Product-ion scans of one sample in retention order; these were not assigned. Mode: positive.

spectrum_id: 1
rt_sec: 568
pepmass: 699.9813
msms:
  117.0937: 48
  699.9794: 1000

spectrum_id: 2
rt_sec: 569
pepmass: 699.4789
msms:
  184.0760: 26
  699.4778: 1000

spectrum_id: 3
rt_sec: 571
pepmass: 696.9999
msms:
  694.4592: 1000

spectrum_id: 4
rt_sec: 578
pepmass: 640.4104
msms:
  135.0028: 43
  171.0120: 47
  617.4051: 56
  618.4143: 72
  640.4117: 1000

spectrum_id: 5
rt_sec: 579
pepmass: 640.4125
msms:
  617.4052: 93
  618.4052: 53
  640.4110: 1000

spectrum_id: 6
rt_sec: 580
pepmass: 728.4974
msms:
  727.4701: 33
  728.4977: 1000

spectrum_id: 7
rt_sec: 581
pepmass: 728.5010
msms:
  727.9794: 28
  728.4999: 1000
  728.9998: 882

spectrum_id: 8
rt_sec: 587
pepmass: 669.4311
msms:
  284.8074: 34
  646.4313: 40
  646.9361: 46
  647.4327: 35
  667.4102: 87
  669.4322: 1000

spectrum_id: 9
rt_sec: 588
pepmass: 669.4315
msms:
  622.0291: 46
  646.4338: 103
  646.9337: 77
  667.4103: 75
  669.4299: 1000

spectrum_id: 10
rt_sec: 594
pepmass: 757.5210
msms:
  168.1681: 11
  184.0726: 29
  389.2566: 17
  505.3360: 12
  621.4225: 15
  679.4619: 12
  755.4639: 39
  757.5188: 1000

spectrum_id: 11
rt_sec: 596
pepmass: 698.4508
msms:
  87.0451: 30
  384.3228: 31
  675.4401: 30
  675.9487: 79
  698.4507: 1000

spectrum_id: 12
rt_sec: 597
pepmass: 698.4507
msms:
  475.2866: 24
  675.4491: 83
  675.9512: 36
  698.4511: 1000

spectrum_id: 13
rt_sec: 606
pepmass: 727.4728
msms:
  591.3748: 20
  649.4176: 18
  704.4647: 45
  704.9709: 45
  727.4758: 1000

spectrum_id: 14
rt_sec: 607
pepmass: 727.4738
msms:
  87.0460: 18
  190.8981: 15
  200.1207: 19
  475.2897: 19
  704.4816: 37
  704.9763: 30
  705.4772: 35
  727.4705: 1000

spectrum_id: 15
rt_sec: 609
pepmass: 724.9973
msms:
  190.8997: 488
  704.4646: 1000
  705.4672: 479

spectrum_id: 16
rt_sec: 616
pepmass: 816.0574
msms:
  184.0719: 154
  447.2910: 20
  814.5482: 48
  816.0648: 1000

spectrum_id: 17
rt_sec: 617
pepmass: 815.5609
msms:
  117.0904: 14
  157.1047: 20
  184.0748: 63
  186.1239: 27
  389.2476: 11
  447.2912: 12
  505.3412: 13
  563.3804: 11
  737.4991: 12
  815.5632: 1000

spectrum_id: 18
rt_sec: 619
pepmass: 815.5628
msms:
  117.0896: 11
  184.0726: 40
  186.1260: 10
  389.2519: 12
  447.2959: 21
  505.3371: 13
  563.3753: 17
  679.4728: 11
  796.5503: 11
  815.5610: 1000

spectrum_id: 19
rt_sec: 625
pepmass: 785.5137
msms:
  87.0446: 25
  184.0734: 31
  284.8160: 24
  344.7786: 15
  533.3383: 21
  534.3481: 15
  591.3773: 15
  762.5137: 24
  763.0145: 23
  785.5154: 1000

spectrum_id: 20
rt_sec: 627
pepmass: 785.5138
msms:
  87.0430: 15
  184.0709: 31
  417.2458: 15
  475.2961: 13
  592.3740: 13
  649.4205: 11
  762.5074: 33
  763.0117: 24
  763.5067: 14
  785.5157: 1000

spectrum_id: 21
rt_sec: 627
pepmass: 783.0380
msms:
  184.0751: 622
  200.1197: 476
  417.2461: 750
  475.2759: 683
  591.3766: 476
  762.5186: 1000
  763.0004: 890
  763.5074: 537

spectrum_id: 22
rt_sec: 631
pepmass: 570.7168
msms:
  389.2541: 61
  570.7162: 1000

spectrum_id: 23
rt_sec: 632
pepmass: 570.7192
msms:
  505.3460: 53
  570.7183: 1000

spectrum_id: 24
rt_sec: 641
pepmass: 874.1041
msms:
  117.0924: 18
  190.9030: 19
  505.3402: 35
  563.3759: 18
  872.5899: 101
  874.1049: 1000

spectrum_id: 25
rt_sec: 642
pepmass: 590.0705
msms:
  587.5552: 111
  588.5517: 60
  590.0665: 1000

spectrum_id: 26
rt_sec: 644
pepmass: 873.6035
msms:
  117.0920: 15
  157.1053: 18
  215.1474: 15
  389.2510: 17
  447.2934: 26
  505.3302: 17
  563.3756: 15
  621.4118: 16
  679.4575: 27
  873.6024: 1000

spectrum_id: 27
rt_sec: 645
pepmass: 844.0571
msms:
  87.0449: 23
  417.2495: 28
  475.2861: 20
  533.3284: 25
  591.3804: 28
  649.4133: 17
  707.4614: 17
  821.5624: 15
  841.0769: 20
  844.0574: 1000

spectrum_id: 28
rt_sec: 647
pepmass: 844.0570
msms:
  99.0803: 15
  200.1215: 21
  475.2861: 24
  533.3272: 22
  649.4123: 25
  707.4577: 20
  765.4848: 15
  820.5552: 34
  821.0563: 25
  844.0582: 1000

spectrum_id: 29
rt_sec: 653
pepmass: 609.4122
msms:
  308.2909: 67
  607.5304: 135
  609.4111: 1000

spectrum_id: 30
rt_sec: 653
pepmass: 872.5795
msms:
  87.0409: 18
  117.0901: 19
  475.2903: 24
  591.3669: 23
  649.4199: 35
  707.4429: 29
  765.5025: 17
  870.0898: 22
  872.5774: 1000

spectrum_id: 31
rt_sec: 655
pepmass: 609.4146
msms:
  310.3082: 35
  438.2916: 38
  607.5267: 25
  609.4124: 1000

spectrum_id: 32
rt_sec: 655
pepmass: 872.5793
msms:
  87.0442: 19
  417.2476: 20
  475.2871: 26
  533.3336: 16
  591.3725: 28
  649.4139: 21
  849.5849: 15
  870.1002: 18
  870.5987: 15
  872.5768: 1000

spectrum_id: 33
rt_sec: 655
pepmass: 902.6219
msms:
  117.0971: 17
  157.0986: 14
  215.1405: 14
  389.2596: 22
  447.2888: 17
  621.4155: 21
  679.4677: 17
  795.5549: 15
  872.5757: 22
  902.6235: 1000

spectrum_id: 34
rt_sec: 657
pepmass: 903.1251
msms:
  157.1232: 20
  389.2469: 14
  447.2908: 14
  505.3351: 19
  621.4215: 24
  633.5070: 14
  679.4589: 17
  872.5735: 16
  901.6133: 54
  903.1259: 1000

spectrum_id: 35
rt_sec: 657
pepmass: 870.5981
msms:
  87.0431: 460
  417.2466: 730
  475.2865: 750
  533.3311: 1000
  591.3702: 730
  649.4220: 508
  707.4608: 611
  765.4955: 599
  823.5349: 504
  870.5966: 575

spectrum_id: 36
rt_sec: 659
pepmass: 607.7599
msms:
  380.2437: 516
  409.2663: 929
  438.2929: 574
  447.2994: 1000
  467.3143: 916
  506.3438: 529
  605.4224: 568

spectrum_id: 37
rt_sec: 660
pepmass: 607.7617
msms:
  324.2843: 699
  351.2237: 530
  438.2804: 514
  447.2916: 612
  496.3263: 536
  605.4360: 1000

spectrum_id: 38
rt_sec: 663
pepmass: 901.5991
msms:
  157.1220: 32
  186.1264: 22
  534.3369: 20
  591.3752: 27
  649.4139: 34
  707.4523: 25
  824.5457: 26
  899.6293: 24
  901.5961: 1000

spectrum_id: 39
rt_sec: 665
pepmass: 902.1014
msms:
  200.1228: 34
  417.2472: 31
  533.3318: 35
  591.3734: 24
  649.4150: 22
  707.4591: 22
  765.4999: 20
  823.5424: 20
  899.6253: 22
  902.1017: 1000

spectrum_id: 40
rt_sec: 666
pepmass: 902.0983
msms:
  87.0444: 18
  475.2918: 19
  533.3275: 15
  591.3753: 22
  649.4201: 14
  765.4968: 24
  878.5963: 14
  899.1224: 15
  899.6175: 19
  902.1017: 1000

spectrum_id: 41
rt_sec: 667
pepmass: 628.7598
msms:
  438.7926: 33
  447.3033: 37
  513.2556: 35
  625.3884: 35
  628.7599: 1000

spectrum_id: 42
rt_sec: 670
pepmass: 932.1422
msms:
  99.0758: 14
  175.1322: 15
  186.1207: 20
  447.2915: 16
  563.3730: 16
  621.4206: 28
  622.4326: 14
  737.5146: 17
  930.6231: 83
  932.1462: 1000

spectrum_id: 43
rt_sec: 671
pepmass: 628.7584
msms:
  389.2551: 14
  438.2900: 28
  438.7903: 12
  447.2993: 25
  496.3314: 16
  505.3355: 14
  563.3855: 15
  621.4244: 15
  625.3912: 29
  628.7617: 1000

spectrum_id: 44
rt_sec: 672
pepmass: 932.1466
msms:
  117.0911: 15
  505.3451: 13
  533.3247: 12
  563.3815: 17
  621.4120: 16
  679.4595: 19
  737.5178: 24
  902.6096: 12
  930.6294: 135
  932.1483: 1000

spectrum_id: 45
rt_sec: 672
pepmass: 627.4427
msms:
  117.0905: 161
  409.2659: 145
  438.2870: 223
  447.2900: 142
  467.8110: 134
  563.3748: 137
  621.4214: 129
  624.0330: 1000
  624.3821: 350
  625.0393: 178

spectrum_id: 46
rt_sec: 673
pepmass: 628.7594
msms:
  351.2272: 8
  380.2463: 14
  389.2507: 13
  409.2653: 13
  438.7893: 12
  447.2935: 13
  467.3114: 11
  563.3796: 14
  625.2987: 9
  628.7609: 1000

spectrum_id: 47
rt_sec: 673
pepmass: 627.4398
msms:
  186.1232: 127
  389.2508: 152
  438.3001: 157
  447.2973: 162
  505.3271: 151
  624.0325: 1000
  624.3871: 180
  625.0363: 199
  625.3180: 110
  625.3787: 151

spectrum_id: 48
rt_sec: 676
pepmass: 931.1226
msms:
  229.1441: 29
  417.2472: 17
  475.2902: 18
  533.3441: 16
  649.4153: 17
  707.4582: 20
  765.4987: 18
  823.5405: 18
  928.6431: 22
  931.1224: 1000

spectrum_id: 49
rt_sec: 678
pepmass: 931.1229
msms:
  87.0447: 14
  200.1260: 14
  475.2887: 15
  533.3340: 15
  649.4167: 14
  707.4551: 18
  765.4939: 14
  907.6352: 15
  908.1225: 17
  931.1211: 1000

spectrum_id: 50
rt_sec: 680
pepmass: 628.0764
msms:
  613.0798: 99
  613.4148: 67
  624.3935: 58
  625.0314: 104
  625.2991: 179
  625.3939: 71
  628.0765: 1000

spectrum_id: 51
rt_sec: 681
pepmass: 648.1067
msms:
  389.2574: 34
  621.4272: 28
  645.5319: 27
  648.1075: 1000

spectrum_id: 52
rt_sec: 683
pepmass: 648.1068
msms:
  337.1074: 15
  380.2501: 15
  409.2643: 23
  429.2849: 15
  438.2910: 20
  447.2905: 15
  467.3043: 18
  496.3349: 18
  563.3815: 19
  648.1091: 1000

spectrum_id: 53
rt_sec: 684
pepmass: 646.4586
msms:
  380.2471: 384
  389.2508: 1000
  438.2855: 444
  447.2962: 509
  505.3342: 763
  563.3640: 401
  621.4144: 466
  632.0936: 392

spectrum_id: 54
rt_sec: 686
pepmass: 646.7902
msms:
  371.2378: 558
  380.2528: 673
  389.2487: 538
  447.2957: 779
  467.3100: 643
  505.3376: 784
  621.4162: 719
  632.0910: 608
  632.4295: 859
  632.7614: 1000

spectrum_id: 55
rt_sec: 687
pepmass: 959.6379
msms:
  87.0452: 31
  99.0823: 21
  475.2835: 18
  591.3755: 18
  707.4639: 21
  708.4626: 21
  765.4983: 24
  823.5518: 21
  959.6411: 1000

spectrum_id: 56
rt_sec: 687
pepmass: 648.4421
msms:
  389.2520: 10
  409.2688: 19
  438.2837: 11
  438.7973: 10
  447.2959: 10
  563.3838: 12
  632.0946: 12
  632.4181: 22
  632.7569: 9
  648.4426: 1000

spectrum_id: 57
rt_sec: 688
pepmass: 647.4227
msms:
  438.2878: 66
  438.7903: 52
  447.2916: 45
  467.3109: 53
  467.8159: 34
  505.3374: 32
  554.3764: 39
  632.0890: 59
  632.7532: 36
  647.4266: 1000

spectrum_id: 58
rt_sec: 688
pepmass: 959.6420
msms:
  175.1347: 18
  200.1235: 21
  475.2957: 16
  533.3265: 22
  591.3766: 23
  707.4495: 19
  765.4985: 18
  957.1922: 16
  957.6599: 27
  959.6389: 1000

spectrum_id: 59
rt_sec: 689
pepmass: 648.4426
msms:
  351.2289: 13
  389.2491: 19
  409.2670: 11
  447.2914: 11
  496.3293: 19
  505.3368: 14
  563.3740: 12
  621.4172: 11
  632.4233: 13
  648.4427: 1000

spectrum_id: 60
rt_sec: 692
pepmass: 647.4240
msms:
  389.2505: 60
  438.2891: 46
  447.2954: 64
  632.0880: 67
  632.4207: 82
  647.4265: 1000

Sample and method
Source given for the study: food metagenome
Acquired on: maXis
Extract: ethanol-water
Material: food
Method: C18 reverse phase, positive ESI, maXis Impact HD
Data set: GFOP - Food - Plate1-26;28
Accession: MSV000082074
